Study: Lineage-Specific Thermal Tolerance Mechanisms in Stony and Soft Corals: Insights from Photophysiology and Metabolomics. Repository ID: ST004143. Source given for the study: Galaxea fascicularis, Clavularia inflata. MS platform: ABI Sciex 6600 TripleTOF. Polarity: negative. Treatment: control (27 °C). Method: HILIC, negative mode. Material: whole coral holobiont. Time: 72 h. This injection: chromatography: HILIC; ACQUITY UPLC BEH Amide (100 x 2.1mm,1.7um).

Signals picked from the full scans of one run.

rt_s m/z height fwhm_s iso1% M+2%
339 290.071 4.8e3 3 - -
339 148.007 2.8e3 3 - -
339 374.168 2.1e3 3 - -
339 472.245 1.6e3 4 - -
339 128.035 1.6e3 10 - -
340 165.018 2.0e4 4 9 -
340 259.129 1.7e4 5 13 -
340 121.029 1.3e4 4 8 -
340 142.087 3.1e3 4 - -
340 241.119 1.9e3 4 - -
340 173.010 1.7e3 16 - -
342 1027.494 1.6e3 2 - -
342 227.049 4.7e3 4 - -
342 152.037 4.0e3 8 - -
342 245.059 3.5e3 4 - -
343 414.269 3.5e3 5 20 -
343 372.187 3.4e3 4 - -
343 179.055 3.1e3 13 - -
343 489.229 2.2e3 3 - -
343 400.145 1.9e3 2 - -
343 243.017 1.8e3 3 - -
343 259.012 3.9e3 2 - -
343 285.028 3.3e3 12 - -
343 241.093 2.7e3 4 - -
343 236.076 1.8e3 2 - -
343 683.408 1.6e3 6 34 -
344 187.108 1.4e4 4 8 -
344 130.051 4.6e3 6 - -
344 232.093 1.9e3 4 - -
345 157.061 2.2e4 4 6 -
345 146.082 1.9e4 4 5 -
345 220.118 1.6e4 4 7 -
345 195.050 9.5e3 9 7 -
345 118.050 4.6e3 6 - -
345 101.024 4.3e3 4 - -
345 160.097 3.9e3 4 - -
345 222.097 3.9e3 4 - -
345 168.077 3.0e3 4 - -
346 186.088 1.3e4 4 - -
346 60.993 7.0e3 26 - -
346 248.076 3.0e3 3 - -
346 428.284 2.0e3 4 - -
346 227.066 1.8e3 8 - -
346 236.991 1.5e3 19 - -
346 384.184 1.5e3 4 - -
347 196.108 1.2e4 4 11 -
347 93.046 7.3e3 4 - -
347 137.035 6.7e3 4 - -
347 109.040 2.6e3 4 - -
347 460.181 1.5e3 4 - -
347 421.169 7.3e3 4 - -
347 407.154 4.2e3 3 14 -
347 723.332 1.9e3 3 71 -
348 258.182 5.5e3 8 - -
348 438.208 3.9e3 4 29 70
348 365.133 2.6e3 8 24 -
348 567.202 2.2e3 3 - -
348 303.037 1.6e3 6 - -
348 149.072 1.2e4 5 9 -
348 225.088 7.4e3 4 12 -
348 337.904 6.5e3 24 - -
348 179.979 5.0e3 3 - -
348 509.184 4.2e3 3 31 -
348 325.094 4.2e3 4 20 -
348 167.082 3.5e3 4 - -
348 265.079 3.3e3 6 - -
348 328.074 3.2e3 3 - -
348 152.986 2.1e3 3 - -
348 624.405 1.9e3 4 - -
348 585.210 1.8e3 5 27 -
348 148.007 1.7e3 3 - -
348 428.248 1.6e3 3 - -
348 161.055 1.5e3 3 - -
349 316.050 3.4e3 3 - -
349 583.139 2.3e3 3 - -
350 61.989 1.3e4 20 - -
350 339.035 5.6e3 3 - -
350 399.049 4.2e3 3 - -
350 421.029 2.2e3 3 - -
350 355.007 1.7e3 3 - -
350 339.902 3.0e3 24 - -
350 114.056 2.7e3 4 - -
350 748.343 2.5e3 4 42 -
351 642.342 2.3e4 3 32 9
351 398.127 2.4e3 3 - -
351 500.159 2.2e3 4 - -
351 386.092 1.9e3 6 - -
351 173.092 1.6e3 7 - -
351 417.131 1.5e3 4 - -
351 354.137 1.5e3 4 - -
352 404.101 7.8e3 4 - -
352 194.905 2.8e3 4 - -
352 302.072 1.7e3 3 - -
352 277.085 4.3e3 4 - -
352 204.912 1.6e3 2 - -
353 341.107 2.4e4 4 - -
353 180.027 4.0e3 4 - -
353 401.128 3.5e3 4 - -
353 240.963 2.9e3 3 - -
353 222.914 2.0e3 2 - -
353 264.924 1.6e3 3 - -
353 334.894 1.9e4 3 - -
353 122.967 8.2e3 4 - -
353 272.920 4.0e3 3 - -
353 166.956 3.4e3 3 - -
353 423.108 3.2e3 3 - -
353 100.985 2.7e3 4 - -
353 162.959 2.5e3 3 - -
353 256.994 2.0e3 3 - -
353 299.067 1.9e3 3 - -
354 400.866 2.7e4 3 - -
354 416.896 2.0e4 3 - -
354 482.867 1.8e4 3 - -
354 612.794 1.5e4 3 - -
354 440.857 1.5e4 3 - -
354 506.829 1.3e4 3 - -
354 824.718 1.1e4 3 - -
354 522.860 1.1e4 3 - -
354 546.821 8.4e3 3 - -
354 718.757 7.5e3 3 - -
354 628.822 7.2e3 3 - -
354 694.793 6.0e3 3 - -
354 930.685 5.7e3 2 - -
354 652.784 4.6e3 2 - -
354 734.786 4.1e3 3 - -
354 800.758 4.0e3 3 - -
354 354.923 3.8e3 3 - -
354 144.975 3.7e3 3 - -
354 946.712 3.2e3 3 - -
354 1012.684 3.2e3 3 - -
354 338.997 2.6e3 4 - -
354 241.017 2.4e3 3 - -
354 306.989 2.3e3 3 - -
354 322.965 2.1e3 3 - -
354 1158.646 1.9e3 3 - -
354 1070.729 1.8e3 3 - -
354 490.908 1.5e3 2 - -
354 362.961 1.5e3 3 - -
355 458.906 2.6e4 4 - -
355 564.870 1.9e4 3 - -
355 498.898 1.8e4 3 15 -
355 164.977 1.8e4 5 - -
355 588.831 1.1e4 4 - -
355 670.834 1.1e4 3 - -
355 76.970 1.0e4 28 - -
355 604.862 9.2e3 3 - -
355 882.763 6.6e3 3 - -
355 776.799 5.8e3 3 - -
355 710.826 5.2e3 3 - -
355 287.975 5.2e3 4 - -
355 405.021 3.7e3 6 - -
355 816.789 3.5e3 2 - -
355 323.019 3.0e3 4 - -
355 176.983 2.8e3 4 - -
355 420.999 2.4e3 3 - -
355 444.960 1.8e3 3 - -
355 510.981 1.8e3 3 - -
355 580.900 2.0e4 4 37 -
355 646.873 2.0e4 4 - -
355 686.864 1.1e4 3 - -
355 517.949 9.3e3 6 - -
355 752.839 9.2e3 3 - -
355 369.977 8.7e3 12 25 -
355 552.996 6.4e3 5 48 -
355 642.909 5.9e3 3 - -
355 470.991 4.9e3 7 - -
355 792.830 4.8e3 3 - -
355 858.802 4.2e3 3 - -
355 874.834 3.7e3 3 - -
355 592.982 2.4e3 2 - -
355 964.767 2.1e3 3 - -
356 728.876 2.4e4 4 17 -
356 662.903 2.0e4 5 68 -
356 247.984 1.5e4 13 - -
356 630.927 1.5e4 4 - -
356 451.979 1.5e4 11 19 -
356 850.871 1.1e4 4 61 -
356 283.028 1.1e4 14 22 -
356 768.868 1.0e4 4 - -
356 724.907 1.0e4 3 - -
356 765.911 9.9e3 5 - -
356 834.838 8.8e3 4 - -
356 683.908 7.4e3 3 - -
356 589.924 6.3e3 3 - -
356 569.929 6.2e3 4 - -
356 528.928 6.0e3 4 - -
356 777.888 5.3e3 3 - -
356 1038.839 5.2e3 4 - -
356 299.004 5.2e3 14 - -
356 634.998 5.1e3 3 - -
356 956.830 4.3e3 4 - -
356 945.858 4.3e3 2 - -
356 463.007 3.6e3 13 - -
356 1104.802 3.2e3 4 - -
356 611.432 2.9e3 3 - -
357 744.907 2.8e4 5 - -
357 810.877 2.7e4 4 19 -
357 618.946 2.2e4 9 - -
357 557.949 1.9e4 6 - -
357 712.931 1.8e4 9 - -
